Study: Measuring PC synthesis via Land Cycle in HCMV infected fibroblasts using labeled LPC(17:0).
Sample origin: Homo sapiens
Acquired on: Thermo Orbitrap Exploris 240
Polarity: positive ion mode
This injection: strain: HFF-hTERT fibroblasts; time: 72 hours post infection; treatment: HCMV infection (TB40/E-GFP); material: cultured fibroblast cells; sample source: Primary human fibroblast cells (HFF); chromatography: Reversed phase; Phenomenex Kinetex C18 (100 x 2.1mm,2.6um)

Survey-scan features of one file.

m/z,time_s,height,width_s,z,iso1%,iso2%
1018.2697,88,9.6e4,10,-,-,-
950.3995,88,9.4e4,10,-,-,-
689.5494,88,9.3e4,16,-,-,-
610.5633,88,9.3e4,14,-,-,-
1320.2172,88,9.1e4,7,-,-,-
760.6232,88,8.9e4,13,-,-,-
1299.1154,88,8.5e4,10,-,-,-
794.5946,88,8.3e4,13,-,-,-
1293.1976,88,8.3e4,8,-,-,-
1331.0904,88,8.0e4,12,-,-,-
1332.1248,88,7.5e4,10,-,-,-
542.6931,88,7.4e4,9,-,-,-
397.7599,88,7.4e4,14,-,-,-
794.9527,88,7.3e4,10,-,-,-
519.6681,88,7.2e4,9,-,-,-
776.4505,88,7.2e4,12,-,-,-
1103.2479,88,7.2e4,16,-,-,-
1074.2323,88,7.1e4,8,-,-,-
929.3712,88,7.1e4,18,-,-,-
1327.1695,88,7.0e4,10,-,-,-
904.3491,88,7.0e4,7,-,-,-
1364.0264,88,6.9e4,8,-,-,-
871.4126,88,6.7e4,13,-,-,-
1128.2690,88,6.7e4,10,-,-,-
695.5407,88,6.7e4,19,-,-,-
1012.2788,88,6.7e4,12,-,-,-
1308.3097,88,6.5e4,7,-,-,-
790.6002,88,6.5e4,11,-,-,-
779.9642,88,6.3e4,7,1,76,-
1312.3030,88,6.3e4,6,-,-,-
747.5079,88,6.3e4,9,-,-,-
1294.1597,88,6.2e4,9,-,-,-
720.4891,88,6.1e4,10,-,-,-
863.4247,88,6.0e4,11,-,-,-
846.3908,88,5.8e4,14,-,-,-
979.3422,88,5.8e4,12,-,-,-
1313.2645,88,5.6e4,12,-,-,-
1316.2234,88,5.6e4,9,-,-,-
1130.2663,88,5.6e4,15,-,-,-
1297.1915,88,5.5e4,10,-,-,-
258.8177,88,5.4e4,19,-,-,-
954.3935,88,5.3e4,13,-,-,-
494.6463,88,5.3e4,10,-,-,-
1126.2723,88,5.2e4,18,-,-,-
1008.3582,88,5.2e4,23,-,-,-
484.7345,88,5.2e4,25,-,-,-
786.6802,88,5.1e4,6,-,-,-
1283.2876,88,5.0e4,4,-,-,-
1286.2463,88,4.9e4,8,-,-,-
989.3272,88,4.9e4,15,-,-,-
896.4346,88,4.9e4,15,-,-,-
948.8841,88,4.8e4,4,-,-,-
1124.2759,88,4.8e4,12,-,-,-
790.4295,88,4.6e4,12,-,-,-
1353.1528,88,4.5e4,8,-,-,-
629.5940,88,4.4e4,15,-,-,-
815.4952,88,4.4e4,12,-,-,-
872.3746,88,4.3e4,5,-,-,-
1052.8073,88,4.3e4,7,-,-,-
1014.3495,88,4.2e4,7,-,-,-
602.5755,88,4.1e4,11,-,-,-
777.4861,89,3.1e5,12,-,-,-
900.3552,89,1.7e5,12,-,-,-
1335.0832,89,1.6e5,12,-,-,-
898.3581,89,1.5e5,12,-,-,-
805.4664,89,1.3e5,19,-,-,-
1333.0865,89,1.3e5,14,-,-,-
925.3771,89,1.2e5,14,-,-,-
457.7155,89,1.2e5,21,-,-,-
668.5219,89,1.1e5,12,-,-,-
1296.1564,89,9.7e4,8,-,-,-
1314.0555,89,9.6e4,13,-,-,-
434.6907,89,9.5e4,10,-,-,-
955.3554,89,8.7e4,7,-,-,-
428.6995,89,8.5e4,17,-,-,-
952.3961,89,7.9e4,12,-,-,-
577.6268,89,7.9e4,13,-,-,-
1302.1471,89,7.8e4,11,-,-,-
1307.1037,89,7.8e4,9,-,-,-
892.4405,89,7.5e4,12,-,-,-
602.6487,89,7.1e4,10,-,-,-
824.9303,89,6.8e4,8,1,60,-
461.7096,89,6.4e4,15,-,-,-
778.9657,89,6.3e4,6,-,-,-
823.9320,89,6.2e4,4,-,-,-
1020.2669,89,6.2e4,14,-,-,-
757.6647,89,6.1e4,9,-,-,-
759.6617,89,5.8e4,9,-,-,-
771.5699,89,5.7e4,10,-,-,-
789.6390,89,5.7e4,12,-,-,-
1387.1239,89,5.7e4,18,-,-,-
952.3601,89,5.6e4,7,1,81,-
1370.0173,89,5.5e4,10,-,-,-
952.3232,89,5.5e4,12,-,-,-
401.7541,89,5.3e4,19,-,-,-
953.8394,89,5.0e4,5,-,-,-
1076.2294,89,4.9e4,7,-,-,-
1357.1459,89,4.2e4,9,-,-,-
1329.0924,89,4.1e4,16,-,-,-
958.3142,90,1.9e5,10,-,-,-
1304.0703,90,1.4e5,10,-,-,-
838.4029,90,1.3e5,12,-,-,-
985.3328,90,1.2e5,12,-,-,-
927.3743,90,1.1e5,12,-,-,-
1041.2949,90,1.1e5,13,-,-,-
515.6741,90,1.1e5,21,-,-,-
778.5214,90,1.1e5,12,-,-,-
1300.1510,90,1.1e5,10,-,-,-
810.4223,90,9.5e4,7,-,-,-
1328.1308,90,8.7e4,12,-,-,-
1322.2140,90,8.4e4,9,-,-,-
660.6071,90,8.3e4,13,-,-,-
962.3083,90,7.5e4,10,-,-,-
813.4180,90,7.4e4,9,1,59,-
1099.2541,90,7.3e4,7,-,-,-
1364.0992,90,6.9e4,16,-,-,-
209.1171,90,6.9e4,30,-,-,-
658.6102,90,6.4e4,17,-,-,-
1355.1483,90,6.2e4,10,-,-,-
1101.2512,90,6.2e4,15,-,-,-
1324.2113,90,6.2e4,7,-,-,-
1321.1795,90,6.2e4,11,-,-,-
780.4815,90,5.8e4,8,-,-,-
1289.2043,90,5.8e4,11,-,-,-
1334.1225,90,5.6e4,17,-,-,-
1316.0526,90,5.4e4,9,-,-,-
1359.1441,90,4.4e4,12,-,-,-
1478.0198,90,4.2e4,4,-,-,-
1345.2389,90,4.2e4,8,-,-,-
376.7320,90,4.1e4,12,-,-,-
897.3967,90,4.1e4,14,-,-,-
809.4605,91,3.1e5,13,-,-,-
1312.0584,91,1.7e5,12,-,-,-
806.5024,91,1.4e5,7,-,-,-
1337.0804,91,1.1e5,13,-,-,-
765.5786,91,1.1e5,10,-,-,-
1298.1533,91,1.1e5,12,-,-,-
1045.2888,91,9.7e4,7,-,-,-
749.5050,91,9.3e4,14,-,-,-
600.6516,91,9.0e4,7,-,-,-
1325.1725,91,9.0e4,12,-,-,-
1339.0770,91,8.7e4,11,-,-,-
801.5467,91,8.6e4,12,-,-,-
836.4788,91,7.9e4,16,-,-,-
800.5117,91,7.8e4,12,-,-,-
1360.1047,91,7.7e4,12,-,-,-
1318.2201,91,7.2e4,10,-,-,-
812.4193,91,6.9e4,8,-,-,-
948.4024,91,6.7e4,8,-,-,-
1070.3114,91,6.6e4,13,-,-,-
1010.3552,91,6.2e4,13,-,-,-
1326.1333,91,6.0e4,12,-,-,-
426.7759,91,5.6e4,14,-,-,-
725.4818,91,5.6e4,7,-,-,-
809.4242,91,5.4e4,8,-,-,-
1012.3521,91,5.2e4,17,-,-,-
819.4893,91,5.1e4,16,-,-,-
1349.2331,91,4.7e4,7,-,-,-
1285.2855,91,4.4e4,7,-,-,-
641.6200,91,4.4e4,5,-,-,-
921.3833,91,4.3e4,14,-,-,-
807.4634,91,2.3e5,18,-,-,-
664.5277,91,1.7e5,12,-,-,-
867.4187,91,1.3e5,14,-,-,-
813.4545,91,1.2e5,12,-,-,-
573.6326,91,1.2e5,17,-,-,-
788.4326,91,1.1e5,14,-,-,-
726.4802,91,1.1e5,12,-,-,-
546.6137,91,1.0e5,19,-,-,-
631.5911,91,1.0e5,21,-,-,-
834.4823,91,9.5e4,19,-,-,-
869.4156,91,8.4e4,12,-,-,-
751.5020,91,7.6e4,21,-,-,-
1323.1759,91,7.5e4,10,-,-,-
718.5655,91,7.2e4,19,-,-,-
796.9496,91,7.1e4,8,-,-,-
753.4990,91,6.6e4,13,-,-,-
637.5824,91,6.4e4,16,-,-,-
1291.2009,91,6.4e4,10,-,-,-
1066.3170,91,6.3e4,16,-,-,-
1039.2978,91,6.3e4,16,-,-,-
370.7409,91,5.8e4,25,-,-,-
1159.2090,91,5.5e4,13,-,-,-
513.6772,91,5.3e4,10,-,-,-
1352.1902,91,5.3e4,7,-,-,-
1047.2861,91,4.9e4,11,-,-,-
653.6459,91,4.9e4,12,-,-,-
720.5627,91,4.8e4,14,-,-,-
1043.2916,92,1.1e5,16,-,-,-
797.5527,92,1.1e5,12,-,-,-
203.0526,92,5.9e4,18,-,-,-
662.6042,92,5.8e4,20,-,-,-
370.2588,92,5.8e4,17,-,-,-
486.6581,92,5.1e4,20,-,-,-
817.4924,92,4.9e4,25,-,-,-
1420.0620,92,4.3e4,7,-,-,-
357.0879,93,1.5e5,20,-,-,-
353.2223,93,1.2e5,20,-,-,-
987.3302,93,8.6e4,12,-,-,-
257.0995,93,7.4e4,9,-,-,-
832.4854,93,5.7e4,25,-,-,-
808.4990,93,4.8e4,16,-,-,-
1311.2685,93,4.6e4,7,-,-,-
229.1046,94,2.6e5,16,-,-,-
520.1688,94,1.8e5,20,-,-,-
335.1059,94,1.3e5,12,-,-,-
355.0634,94,1.1e5,21,-,-,-
894.4376,94,5.8e4,14,-,-,-
231.1202,94,5.6e4,15,-,-,-
372.2745,94,4.9e4,20,-,-,-
1362.1016,95,6.8e4,16,-,-,-
795.5555,95,6.3e4,19,-,-,-
289.1620,95,5.9e4,15,-,-,-
1358.1083,95,5.8e4,13,-,-,-
1072.3086,95,5.1e4,16,-,-,-
790.4735,95,5.1e4,18,-,-,-
838.4762,95,5.1e4,14,-,-,-
544.6902,95,4.8e4,28,-,-,-
259.1323,95,4.5e4,10,-,-,-
604.6457,95,4.1e4,9,-,-,-
811.4575,95,1.9e5,21,-,-,-
693.5436,95,9.3e4,19,-,-,-
392.7956,95,4.6e4,26,-,-,-
716.5686,95,4.5e4,20,-,-,-
367.1322,96,4.0e5,31,-,-,-
370.2952,96,2.0e5,16,1,24,-
245.0976,96,5.2e4,16,-,-,-
239.0890,96,5.2e4,16,-,-,-
712.6748,96,5.1e4,7,-,-,-
1393.0418,96,4.4e4,12,-,-,-
215.1253,97,4.5e5,14,-,-,-
287.1464,97,1.5e5,13,-,-,-
483.2717,97,9.5e4,23,-,-,-
223.0941,97,6.9e4,19,-,-,-
239.1060,97,6.9e4,16,-,-,-
342.2638,97,5.5e4,22,-,-,-
335.1253,97,5.5e4,18,-,-,-
531.2718,97,5.5e4,15,-,-,-
251.1253,97,5.4e4,29,-,-,-
201.0905,97,5.4e4,13,-,-,-
702.6459,97,4.3e4,17,-,-,-
518.7416,97,4.1e4,21,-,-,-
317.1743,98,1.4e5,7,-,-,-
217.1046,98,1.1e5,12,-,-,-
521.1722,98,5.4e4,17,-,-,-
217.1069,98,4.5e4,21,-,-,-
529.3847,98,4.2e4,12,-,-,-
225.1097,99,1.0e5,24,-,-,-
353.1165,99,9.7e4,29,-,-,-
271.1515,99,6.5e4,13,-,-,-
425.2146,99,5.9e4,18,-,-,-
333.1308,99,5.2e4,21,-,-,-
345.1883,99,4.6e4,12,-,-,-
355.0699,99,4.2e4,24,-,-,-
285.1308,99,4.1e4,13,-,-,-
309.1267,100,1.7e5,32,-,-,-
423.2142,100,1.5e5,25,-,-,-
216.9226,100,1.4e5,26,-,-,-
471.2141,100,6.6e4,22,-,-,-
321.0943,100,5.7e4,18,-,-,-
837.5496,100,5.5e4,12,-,-,-
722.7038,100,5.3e4,15,-,-,-
827.5206,100,5.2e4,15,-,-,-
213.1097,100,4.9e4,18,-,-,-
654.7164,100,4.5e4,16,-,-,-
237.1097,100,4.1e4,22,-,-,-
363.1778,100,9.0e4,15,1,33,-
400.8274,100,6.0e4,16,-,-,-
779.5913,100,4.1e4,15,-,-,-
386.2901,101,1.5e5,26,1,37,-
227.1254,101,4.8e4,22,-,-,-
255.1202,101,4.6e4,22,-,-,-
440.7253,101,4.1e4,11,-,-,-
363.1566,102,9.6e4,21,-,-,-
278.2453,102,5.8e4,18,-,-,-
453.2247,102,5.4e4,23,-,-,-
409.1622,102,4.6e4,7,-,-,-
309.2271,103,3.0e5,25,1,19,-
266.1725,103,1.0e5,16,-,-,-
389.2510,103,7.5e4,13,-,-,-
257.1359,103,7.1e4,12,-,-,-
329.1934,103,5.8e4,18,-,-,-
402.8245,103,5.2e4,21,-,-,-
389.1143,103,4.4e4,23,-,-,-
233.0784,104,1.1e5,12,-,-,-
368.1355,104,9.1e4,31,-,-,-
431.0948,104,6.0e4,25,-,-,-
424.2176,104,4.8e4,21,-,-,-
253.1046,104,4.5e4,17,-,-,-
367.2688,105,1.5e5,25,-,-,-
315.1777,105,1.3e5,10,-,-,-
413.2662,105,1.2e5,24,1,34,-
250.1777,105,7.6e4,12,-,-,-
685.2838,105,4.1e4,6,-,-,-
241.1046,105,8.3e4,20,-,-,-
261.1096,106,1.5e5,12,-,-,-
425.3109,106,9.0e4,22,-,-,-
282.2038,106,8.1e4,12,-,-,-
447.2928,106,6.7e4,9,-,-,-
469.2196,106,4.6e4,19,-,-,-
373.2197,106,4.4e4,13,-,-,-
245.0784,106,4.3e4,27,-,-,-
442.3374,107,5.0e5,30,1,28,-
381.1672,107,1.1e5,25,1,29,-
226.9515,108,1.4e5,20,-,-,-
451.2302,108,8.5e4,12,-,-,-
211.0941,108,5.8e4,25,-,-,-
223.1305,108,4.9e4,15,-,-,-
277.1771,109,1.2e5,13,-,-,-
253.1411,109,4.9e4,21,-,-,-
218.9197,109,4.7e4,23,-,-,-
435.2353,109,7.1e4,11,-,-,-
505.3348,110,6.0e4,6,-,-,-
283.1514,110,4.8e4,16,-,-,-
400.1812,111,5.2e4,23,-,-,-
267.1566,111,4.6e4,26,-,-,-
502.3852,111,4.6e4,25,-,-,-
265.1409,112,6.6e4,25,-,-,-
441.2247,113,2.4e5,24,1,28,-
440.2121,114,3.2e5,7,1,34,-
507.1987,114,4.4e4,4,-,-,-
317.1358,114,7.5e4,8,-,-,-
823.3139,114,7.0e4,12,-,-,-
239.1253,114,5.4e4,28,-,-,-
368.2642,114,4.6e4,19,-,-,-
366.2638,115,4.8e5,7,-,-,-
274.2740,115,1.8e5,3,-,-,-
388.2459,115,1.4e5,3,-,-,-
317.1722,115,1.2e5,6,-,-,-
333.1671,115,1.1e5,11,-,-,-
299.1616,115,8.2e4,7,-,-,-
311.1853,116,1.9e5,8,-,-,-
775.4891,116,1.6e5,7,-,-,-
489.2247,116,1.6e5,25,-,-,-
209.1171,116,1.3e5,7,-,-,-
277.1799,116,1.1e5,6,-,-,-
484.2690,116,1.1e5,7,1,41,-
221.1171,116,8.7e4,7,-,-,-
372.7379,116,8.3e4,6,-,-,-
1310.0616,116,7.7e4,4,-,-,-
686.3213,116,6.5e4,8,-,-,-
237.1461,116,6.0e4,19,-,-,-
265.1797,116,5.0e4,12,-,-,-
251.1624,116,4.9e4,25,-,-,-
255.1586,116,4.8e4,9,-,-,-
277.1433,116,4.5e4,10,-,-,-
761.6592,116,4.4e4,6,-,-,-
777.4863,117,1.6e5,6,-,-,-
772.5307,117,1.4e5,7,-,-,-
779.4832,117,1.3e5,7,-,-,-
767.5754,117,1.1e5,7,-,-,-
606.5693,117,1.1e5,7,-,-,-
765.5785,117,1.0e5,6,-,-,-
760.6227,117,9.7e4,7,-,-,-
548.6108,117,9.4e4,8,-,-,-
840.3997,117,8.1e4,6,-,-,-
1306.0667,117,8.1e4,7,-,-,-
958.3142,117,8.0e4,6,-,-,-
769.5724,117,8.0e4,7,-,-,-
764.6171,117,7.6e4,7,-,-,-
762.6198,117,6.8e4,7,-,-,-
838.4022,117,5.9e4,3,-,-,-
763.5810,117,5.7e4,7,-,-,-
771.5693,117,5.2e4,7,-,-,-
271.0788,117,5.0e4,14,-,-,-
417.2248,117,4.8e4,16,-,-,-
706.3060,117,4.3e4,14,-,-,-
309.1306,117,4.1e4,25,-,-,-
722.4859,118,9.1e4,6,-,-,-
900.3550,118,7.0e4,7,-,-,-
768.5365,118,6.2e4,6,-,-,-
658.5106,118,6.0e4,7,-,-,-
700.2517,118,4.4e4,21,-,-,-
483.2918,118,2.3e5,11,-,-,-
328.1446,118,1.3e5,16,-,-,-
770.5338,118,1.2e5,6,-,-,-
311.1294,118,1.1e5,8,-,-,-
379.2479,118,8.0e4,12,-,-,-
718.4664,118,5.5e4,7,-,-,-
716.4691,118,5.4e4,12,-,-,-
757.6646,118,5.3e4,8,-,-,-
755.6676,118,5.3e4,6,-,-,-
776.4244,118,4.6e4,7,-,-,-
1070.2123,118,4.1e4,4,-,-,-
484.2883,119,4.2e5,11,1,30,-
397.2585,119,4.0e5,20,1,26,-
489.2436,119,2.3e5,18,1,24,-
498.3788,119,2.1e5,25,1,28,-
384.2955,119,1.2e5,23,-,-,-
418.2588,119,1.1e5,15,-,-,-
524.3751,119,1.0e5,6,-,-,-
349.1233,119,7.0e4,24,-,-,-
605.3272,119,6.7e4,17,-,-,-
463.2472,119,6.3e4,9,-,-,-
660.5077,119,6.2e4,7,-,-,-
403.2665,119,6.0e4,5,-,-,-
842.3966,119,4.9e4,7,-,-,-
209.0597,119,4.4e4,25,-,-,-
656.5137,119,4.4e4,11,-,-,-
444.2403,120,2.5e5,16,1,25,80
